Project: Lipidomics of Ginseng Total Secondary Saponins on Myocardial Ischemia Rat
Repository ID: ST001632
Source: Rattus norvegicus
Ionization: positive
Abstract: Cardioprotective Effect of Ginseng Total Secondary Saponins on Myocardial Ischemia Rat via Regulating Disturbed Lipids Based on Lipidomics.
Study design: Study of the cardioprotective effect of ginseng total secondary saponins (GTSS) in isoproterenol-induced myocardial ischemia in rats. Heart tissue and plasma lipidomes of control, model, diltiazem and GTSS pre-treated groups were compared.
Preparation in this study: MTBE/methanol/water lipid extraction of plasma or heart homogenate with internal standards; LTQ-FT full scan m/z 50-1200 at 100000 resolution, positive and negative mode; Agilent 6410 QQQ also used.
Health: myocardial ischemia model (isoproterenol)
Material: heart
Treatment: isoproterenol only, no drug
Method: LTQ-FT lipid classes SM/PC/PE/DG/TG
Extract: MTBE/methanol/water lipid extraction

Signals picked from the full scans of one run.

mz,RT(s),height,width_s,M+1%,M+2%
510.392,570,8.8e3,7,-,-
425.214,577,1.4e4,14,28,-
538.387,578,3.1e4,6,25,-
496.340,583,2.1e4,6,30,-
717.466,589,5.1e3,7,-,-
461.264,590,8.0e3,7,-,-
591.297,594,9.3e3,5,-,-
654.331,604,2.3e4,5,37,-
552.402,604,1.3e4,5,25,-
510.355,609,1.2e4,6,-,-
809.621,614,1.3e4,6,40,-
793.598,614,1.0e4,31,-,-
927.661,626,1.9e4,6,46,-
814.577,627,1.1e5,7,45,10
524.371,627,7.3e3,9,-,-
701.493,628,1.1e5,38,40,-
603.270,628,5.7e3,5,-,-
733.453,632,9.1e3,4,-,-
425.215,634,1.5e4,10,-,-
526.292,636,5.8e3,22,-,-
717.457,637,1.7e5,5,44,9
738.387,637,2.6e4,6,60,-
467.313,638,3.9e4,6,21,-
489.295,638,3.4e4,7,26,-
484.340,638,1.4e4,6,-,-
524.371,638,5.6e3,16,-,-
566.428,638,4.9e3,9,-,-
644.207,638,4.8e3,13,-,-
484.436,640,5.7e3,8,-,-
588.409,641,4.7e3,18,-,-
425.214,642,1.5e4,7,-,-
441.188,642,6.3e3,9,-,-
990.546,643,8.0e3,4,-,-
403.233,645,3.9e4,17,-,-
510.452,645,1.0e4,7,-,-
413.266,645,7.3e3,7,-,-
679.511,648,5.7e4,20,44,-
404.236,648,7.7e3,17,-,-
928.666,648,7.1e3,16,-,-
942.546,649,1.4e5,11,48,17
814.577,649,8.1e4,18,49,13
925.520,649,7.1e4,12,52,11
696.537,649,1.4e4,15,41,-
580.433,649,1.0e4,8,-,-
717.467,649,9.1e3,12,-,-
947.501,650,2.4e4,11,44,-
545.402,650,1.0e4,8,-,-
969.482,652,6.7e3,8,-,-
792.595,653,2.8e4,19,-,-
809.622,653,1.4e4,18,-,-
606.449,653,8.6e3,4,-,-
442.389,654,5.4e4,7,16,-
447.344,654,1.9e4,9,32,-
463.318,654,1.3e4,8,-,-
927.661,659,1.4e4,5,-,-
413.266,663,1.2e5,4,28,-
819.517,663,6.3e4,6,45,-
803.542,664,2.8e5,7,52,17
429.240,664,9.4e4,8,25,7
495.404,664,8.5e3,8,-,-
798.587,665,8.7e4,9,59,15
454.293,665,4.5e4,10,31,-
413.257,665,6.2e3,8,-,-
477.394,666,6.4e3,9,-,-
675.676,667,7.7e4,4,51,-
442.389,667,1.1e4,14,-,-
404.236,667,5.6e3,7,-,-
880.510,671,2.3e4,7,-,-
863.483,671,1.5e4,8,-,-
945.565,672,1.1e4,9,-,-
927.537,672,1.0e4,10,62,-
815.491,672,9.2e3,12,-,-
590.238,672,5.4e3,12,-,-
425.215,673,1.5e4,11,-,-
403.233,674,3.0e4,14,-,-
463.378,675,4.0e4,7,27,-
930.525,677,3.8e4,7,61,-
702.496,677,2.8e4,16,-,-
947.500,677,2.4e4,7,-,-
512.467,677,2.2e4,9,-,-
942.546,678,2.0e5,6,50,15
925.519,678,9.8e4,6,52,11
814.577,678,7.1e4,6,39,13
927.661,678,1.9e4,3,-,-
809.622,682,3.1e4,18,46,-
696.537,683,2.7e4,14,-,-
882.487,683,1.7e4,6,-,-
473.318,684,2.6e4,5,-,-
882.525,685,7.1e5,15,46,11
865.498,685,3.9e5,15,50,11
887.480,685,9.6e4,16,46,-
599.503,685,3.9e4,16,-,-
884.548,685,2.7e4,5,-,-
905.678,689,1.2e4,17,-,-
860.543,691,2.8e4,4,-,-
836.543,693,6.8e4,4,55,-
882.489,693,8.4e3,6,-,-
801.552,696,8.0e4,5,46,-
851.482,697,1.4e4,6,-,-
868.509,698,2.7e4,10,-,-
788.543,700,2.2e4,6,-,-
679.511,703,8.7e4,9,32,-
792.595,703,5.5e4,29,-,-
828.553,704,4.0e4,5,-,-
878.569,705,2.9e5,5,48,-
675.543,705,1.5e5,4,-,-
887.480,706,2.3e5,5,53,-
865.498,706,2.0e5,5,52,-
889.497,707,1.8e5,4,56,-
867.515,707,1.7e5,5,45,-
884.541,707,1.0e5,5,53,-
469.365,707,6.6e4,4,-,-
429.373,707,4.8e4,4,-,-
927.662,707,3.7e4,6,-,-
599.502,707,2.7e4,5,-,-
728.522,707,1.9e4,7,-,-
701.558,708,2.5e6,5,40,9
778.537,708,4.6e5,4,59,-
804.553,708,3.5e5,8,52,13
723.540,708,2.2e5,5,40,-
814.577,708,1.5e5,5,52,-
826.534,708,4.6e4,6,-,-
780.554,709,4.7e5,5,58,-
793.599,711,2.2e4,12,-,-
854.568,711,7.8e5,5,56,17
896.540,713,7.1e4,5,-,-
788.543,714,7.7e4,5,57,-
754.537,715,1.4e5,5,39,-
830.568,716,1.6e6,6,52,14
852.550,716,7.4e4,5,41,-
415.284,716,4.9e4,5,-,-
868.524,716,1.7e4,5,-,-
679.511,717,7.0e4,14,26,-
792.595,717,4.8e4,10,-,-
809.621,717,2.5e4,8,-,-
696.538,717,1.6e4,11,-,-
730.537,718,1.4e5,5,40,-
689.559,718,4.6e4,5,-,-
876.558,719,1.0e5,5,48,-
780.553,720,4.7e5,5,52,13
792.553,720,8.3e4,5,-,-
788.521,721,3.9e5,5,49,11
852.558,721,4.5e4,5,-,-
756.553,721,2.4e5,7,48,-
902.575,721,6.8e4,6,72,-
828.551,724,6.8e4,12,-,-
807.541,724,3.2e4,5,-,-
804.550,726,7.0e4,4,44,-
782.568,727,2.8e6,5,43,11
768.553,727,2.1e5,4,43,-
744.553,729,7.4e4,5,-,-
806.568,730,3.9e6,7,48,11
403.284,730,9.9e4,6,49,-
703.574,732,1.6e6,6,42,9
806.601,732,2.3e4,11,-,-
740.522,733,1.8e5,5,54,-
829.553,733,2.8e4,7,-,-
832.584,734,8.2e5,5,51,15
706.538,734,2.6e5,5,-,-
836.543,734,1.4e5,4,-,-
764.522,735,5.5e5,5,40,-
729.590,735,2.0e5,4,-,-
732.553,736,2.4e5,4,35,-
904.590,737,2.0e5,7,40,-
782.568,738,5.4e6,6,47,11
790.537,740,1.6e5,5,-,-
758.568,741,3.9e6,5,45,11
808.584,741,8.9e5,8,48,11
782.474,742,2.8e4,8,-,-
784.584,746,2.8e6,5,48,10
740.522,746,3.6e5,5,45,-
720.553,747,1.1e5,4,-,-
766.537,748,2.7e5,5,53,-
796.584,748,6.1e5,4,51,-
716.522,748,3.5e5,4,42,-
746.569,748,1.1e5,5,-,-
768.589,750,4.8e5,4,45,-
742.537,750,3.0e5,5,50,-
834.599,751,3.9e6,5,54,16
417.300,751,1.0e5,4,-,-
856.581,751,6.1e4,4,-,-
772.584,752,3.0e5,5,41,-
794.605,753,1.9e5,5,41,-
744.589,754,1.3e5,4,-,-
734.568,755,3.2e6,4,42,10
731.605,756,5.3e5,5,45,-
760.584,757,2.1e6,6,50,12
836.616,757,3.5e5,5,44,-
810.599,760,5.8e6,7,52,12
792.552,760,5.6e5,9,50,20
405.300,760,1.6e5,6,-,-
786.599,764,5.4e6,6,45,13
634.540,767,5.4e5,4,42,-
836.615,767,2.4e5,6,60,-
768.553,769,1.2e6,6,50,13
812.616,769,3.5e5,10,61,-
748.585,769,8.6e4,4,-,-
824.615,770,4.3e5,4,52,11
720.589,770,2.6e5,4,40,-
774.600,770,2.3e5,5,-,-
